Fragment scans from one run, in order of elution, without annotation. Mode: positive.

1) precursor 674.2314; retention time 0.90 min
616.177 (999), 614.182 (420), 674.231 (199), 557.164 (46), 656.169 (38)

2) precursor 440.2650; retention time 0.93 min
381.111 (999), 365.136 (538), 198.991 (459), 180.980 (410), 423.243 (256), 311.117 (194), 381.265 (85), 71.089 (79), 57.074 (66), 339.224 (45), 113.133 (37), 275.151 (31)

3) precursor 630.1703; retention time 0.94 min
198.991 (999), 381.110 (977), 630.172 (938), 423.241 (761), 440.270 (722), 180.980 (526), 311.117 (435), 365.132 (370), 440.333 (357), 440.206 (254), 440.361 (207), 381.271 (108), 423.329 (97), 612.168 (93)

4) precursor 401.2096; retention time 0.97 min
163.075 (999), 59.063 (545), 343.225 (63), 343.151 (56)

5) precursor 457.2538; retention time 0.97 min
457.256 (999), 401.203 (614), 161.132 (595), 59.064 (280), 163.075 (155), 133.102 (139), 396.988 (107), 401.258 (57), 401.304 (51), 355.226 (46), 423.234 (41), 343.126 (39), 180.977 (38), 289.068 (37)

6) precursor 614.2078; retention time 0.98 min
555.167 (999), 468.309 (743), 184.073 (149), 496.154 (124), 612.244 (72), 450.300 (56)

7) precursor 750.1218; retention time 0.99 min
614.181 (999), 555.167 (245), 750.120 (163), 672.142 (99), 654.130 (43), 496.158 (33), 610.143 (33)

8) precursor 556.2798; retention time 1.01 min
556.280 (999), 540.308 (591), 518.324 (300), 481.234 (285), 497.206 (241), 335.259 (31), 162.956 (29), 500.312 (23), 327.202 (20), 540.417 (20), 357.241 (19), 540.454 (18)

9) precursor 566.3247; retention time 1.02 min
566.325 (999), 556.279 (780), 184.073 (300), 540.306 (187), 497.207 (178), 372.057 (107), 518.323 (90), 481.238 (84), 548.312 (74), 556.360 (59), 371.055 (57), 195.036 (33)

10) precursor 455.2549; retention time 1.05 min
455.255 (999), 59.063 (880), 263.129 (574)

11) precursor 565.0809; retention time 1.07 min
494.325 (999), 371.055 (919), 184.074 (381), 195.036 (240), 329.008 (116), 565.081 (57), 476.315 (54), 310.996 (49)

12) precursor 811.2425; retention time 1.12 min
617.181 (999), 616.179 (342)

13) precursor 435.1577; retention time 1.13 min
398.204 (999), 398.327 (722), 435.156 (504), 264.132 (209), 207.102 (127), 263.127 (100), 208.106 (70)

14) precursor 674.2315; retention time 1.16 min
616.177 (999), 614.182 (214), 674.230 (214), 590.322 (107), 531.249 (56), 557.164 (49)

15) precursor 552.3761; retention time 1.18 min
494.324 (999), 385.275 (824), 526.297 (574), 532.280 (506), 184.073 (211), 516.309 (152), 473.208 (99), 457.240 (60), 476.313 (53), 512.336 (49), 532.381 (39)

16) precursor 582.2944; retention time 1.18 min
582.297 (999), 566.323 (576), 507.249 (327), 523.222 (253), 383.259 (64), 361.274 (40), 162.956 (38), 146.982 (26)

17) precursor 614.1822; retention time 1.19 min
614.182 (999), 606.295 (381), 582.296 (263), 555.170 (112), 547.225 (109), 566.325 (70), 523.225 (70), 507.253 (30), 496.155 (13)

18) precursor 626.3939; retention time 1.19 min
568.340 (999), 614.182 (985), 184.073 (229), 555.168 (192), 606.295 (140), 582.295 (109), 626.388 (82), 547.226 (51), 566.319 (49), 550.330 (38), 523.223 (33), 496.156 (32)

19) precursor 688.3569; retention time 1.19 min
568.340 (999), 614.182 (504), 494.323 (488), 184.073 (262), 626.331 (173), 606.300 (96), 555.167 (91), 582.294 (83), 688.358 (82), 550.329 (78), 626.394 (55), 566.324 (45), 547.222 (35)

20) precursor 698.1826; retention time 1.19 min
698.180 (999), 656.169 (983), 568.342 (836), 494.325 (826), 638.156 (558), 614.180 (490), 626.329 (146), 521.138 (145), 594.168 (145), 688.357 (138), 184.073 (137), 606.299 (105), 688.288 (103), 555.173 (97)

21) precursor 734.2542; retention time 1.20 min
616.178 (999), 656.171 (320), 674.228 (224), 698.180 (114), 494.325 (84), 568.342 (74), 734.249 (69), 614.182 (50), 521.145 (49), 594.172 (34)

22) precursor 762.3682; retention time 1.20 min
616.178 (999), 568.339 (846), 674.231 (151), 656.170 (140), 762.370 (119), 184.073 (105)

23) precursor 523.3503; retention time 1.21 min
494.325 (999), 184.074 (653), 523.348 (463), 476.316 (148), 186.078 (120), 185.076 (111), 311.257 (37)

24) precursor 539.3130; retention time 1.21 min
494.322 (999), 523.349 (947), 184.074 (358), 186.078 (179), 185.077 (176), 476.313 (143), 505.332 (59), 187.082 (38), 337.271 (35), 240.099 (31)

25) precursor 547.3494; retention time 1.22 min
547.349 (999), 184.073 (302), 186.078 (172), 494.325 (161), 185.077 (154), 523.351 (138), 529.346 (42), 187.081 (42), 476.316 (30), 505.343 (12), 240.101 (9)

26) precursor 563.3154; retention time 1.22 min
547.347 (999), 184.074 (214), 186.078 (107), 185.076 (104), 523.351 (89), 494.323 (78), 240.101 (55), 529.339 (44), 479.188 (32)

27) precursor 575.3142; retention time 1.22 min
547.346 (999), 240.101 (161), 523.347 (127), 343.192 (121), 494.329 (102), 526.334 (82), 479.190 (78), 550.335 (70), 184.072 (64), 529.337 (56), 367.195 (53), 385.273 (53), 503.189 (42), 186.075 (33)

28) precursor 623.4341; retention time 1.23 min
544.341 (999), 184.073 (304), 623.440 (278), 526.324 (74), 104.107 (48), 602.390 (46)

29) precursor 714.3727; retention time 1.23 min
520.340 (999), 184.074 (233), 642.310 (208), 714.369 (179), 582.288 (54), 672.140 (47), 654.131 (35), 343.196 (34)

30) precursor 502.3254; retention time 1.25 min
361.275 (999), 448.342 (114), 203.180 (38)

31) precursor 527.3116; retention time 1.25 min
361.275 (999), 502.292 (726), 386.277 (722), 385.275 (87), 509.285 (58), 448.343 (49), 203.181 (33), 330.280 (30)

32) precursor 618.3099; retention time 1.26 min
568.340 (999), 184.074 (894), 618.309 (645), 550.328 (274), 559.167 (133), 558.288 (84), 502.257 (42)

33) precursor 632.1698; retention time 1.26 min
618.183 (999), 618.309 (343), 568.339 (217), 559.169 (174), 558.293 (88), 632.171 (75), 550.327 (57), 502.261 (42), 319.196 (33)

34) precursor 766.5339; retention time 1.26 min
766.531 (999), 618.181 (204), 749.505 (105), 618.309 (68), 568.341 (42), 559.172 (32), 632.169 (25), 291.232 (25), 177.112 (15), 558.286 (13), 335.258 (9), 247.206 (8), 550.328 (7), 764.093 (7)

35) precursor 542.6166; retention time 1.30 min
483.249 (999), 184.075 (591), 337.275 (110), 502.332 (107), 520.340 (93), 104.108 (92), 146.982 (71), 166.064 (30)

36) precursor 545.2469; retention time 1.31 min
184.075 (999), 527.335 (461), 185.077 (258), 104.108 (152), 543.627 (57), 526.332 (48), 105.112 (46), 86.098 (33)

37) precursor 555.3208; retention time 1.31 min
184.074 (999), 545.344 (591), 527.333 (245), 185.078 (244)

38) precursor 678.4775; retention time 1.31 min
678.480 (999), 520.341 (419), 661.452 (160), 618.184 (149), 184.074 (61), 291.233 (41), 502.331 (33), 617.181 (21), 578.395 (20), 247.206 (20), 177.112 (16), 133.087 (14)

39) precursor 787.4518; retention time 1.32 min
722.508 (999), 678.481 (172), 705.480 (140), 291.235 (46), 618.184 (30)

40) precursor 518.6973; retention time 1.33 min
184.074 (999), 508.338 (799), 490.315 (52), 508.242 (44)

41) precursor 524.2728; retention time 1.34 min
521.345 (999), 522.347 (970), 184.073 (528), 185.077 (181), 524.277 (167), 503.334 (148), 504.334 (112), 186.079 (108), 481.234 (77)

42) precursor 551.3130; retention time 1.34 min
526.297 (999), 526.331 (760), 385.275 (604), 521.343 (221), 508.284 (175), 522.348 (165), 467.277 (136), 524.354 (131), 524.277 (95), 104.107 (94), 502.330 (92), 479.185 (71), 354.278 (52), 343.195 (50)

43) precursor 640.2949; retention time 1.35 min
634.452 (999), 617.424 (242), 291.233 (92), 640.286 (79), 247.206 (44), 617.178 (38), 491.283 (37), 537.188 (36)

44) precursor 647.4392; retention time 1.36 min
647.439 (999), 634.452 (570), 640.411 (374), 104.108 (138), 617.422 (135), 640.294 (118), 537.188 (75), 639.415 (43), 291.231 (37), 617.185 (33), 558.293 (28), 632.450 (18), 551.304 (17)

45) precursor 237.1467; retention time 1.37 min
195.036 (999), 116.968 (664), 88.939 (87), 134.977 (83), 152.988 (41)

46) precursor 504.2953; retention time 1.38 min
195.037 (999), 504.300 (461), 237.083 (426), 363.280 (293), 361.269 (109), 362.281 (40), 152.988 (33), 486.293 (31)

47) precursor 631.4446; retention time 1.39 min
590.428 (999), 573.401 (473), 291.233 (118), 247.206 (67), 447.260 (63), 558.295 (59), 614.195 (34), 335.257 (32), 590.324 (31)

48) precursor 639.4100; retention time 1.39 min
639.411 (999), 590.424 (374), 631.195 (304), 573.401 (145), 631.455 (91), 579.172 (67), 614.188 (40), 291.231 (31), 523.106 (30), 558.171 (25), 447.262 (24), 572.185 (23), 558.299 (21), 531.244 (21)

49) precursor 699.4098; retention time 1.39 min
699.410 (999), 639.409 (948), 657.174 (172), 590.429 (147), 631.198 (116), 639.161 (100), 573.407 (51), 631.456 (43), 579.169 (38), 595.167 (38), 522.146 (30)

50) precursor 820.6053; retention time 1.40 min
820.602 (999), 521.345 (815), 520.340 (592), 616.175 (141), 715.368 (84), 673.150 (80), 635.380 (74), 184.074 (73), 714.377 (57), 502.334 (56), 672.136 (41), 715.155 (41), 503.335 (41)

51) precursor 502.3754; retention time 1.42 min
502.372 (999), 485.348 (948), 361.275 (616), 184.074 (459), 359.206 (349), 484.283 (274), 496.339 (179), 291.232 (145), 247.206 (76), 165.091 (68), 330.280 (54), 133.086 (51), 177.112 (46), 89.060 (39)

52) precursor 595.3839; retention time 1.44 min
595.382 (999), 570.356 (320), 184.073 (225), 552.347 (26), 535.288 (11)

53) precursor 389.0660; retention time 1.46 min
195.036 (999), 371.056 (154), 116.969 (107), 355.284 (75), 389.066 (46)

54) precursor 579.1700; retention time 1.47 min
544.340 (999), 184.073 (370), 521.345 (142), 526.329 (117), 520.339 (44), 579.173 (32)

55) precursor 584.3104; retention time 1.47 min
544.338 (999), 584.311 (736), 521.345 (286), 525.237 (193), 184.073 (124), 526.328 (109), 520.341 (67), 579.164 (43), 579.400 (33), 523.104 (33)

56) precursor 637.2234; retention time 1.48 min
546.356 (999), 184.073 (218), 584.311 (145), 599.442 (97), 544.342 (87), 604.414 (85), 637.226 (85), 528.343 (52), 525.237 (32)

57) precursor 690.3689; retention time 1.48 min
496.340 (999), 184.074 (414), 546.356 (316), 690.367 (224), 630.193 (132), 584.313 (63), 544.337 (44), 637.222 (35), 604.406 (30)

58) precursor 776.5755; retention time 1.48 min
776.573 (999), 496.341 (665), 184.073 (212), 690.526 (128), 546.359 (127), 630.192 (121), 690.372 (117), 591.359 (112), 177.111 (32), 478.333 (28), 616.177 (22)

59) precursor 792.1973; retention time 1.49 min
776.576 (999), 792.196 (827), 496.339 (307), 591.358 (143), 598.168 (134), 630.196 (75), 546.353 (54), 616.176 (52), 690.375 (51), 690.517 (51)

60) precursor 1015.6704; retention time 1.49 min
1015.671 (999), 792.194 (293), 776.574 (160), 496.340 (82), 520.336 (72), 598.167 (72), 616.176 (50), 519.323 (28), 518.321 (24), 184.073 (19), 591.358 (16), 690.367 (11), 630.193 (11), 690.523 (10)

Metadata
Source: Mus musculus
Method: QTOF positive mode
Time: 10.3 months of age
Material: plasma
Treatment: western diet (maternal)
Dataset: Metabolomics Workbench ST000779 - GNPS - Lipidomics pilot project for mice exposure to bisphenol A and high fat diets
Accession: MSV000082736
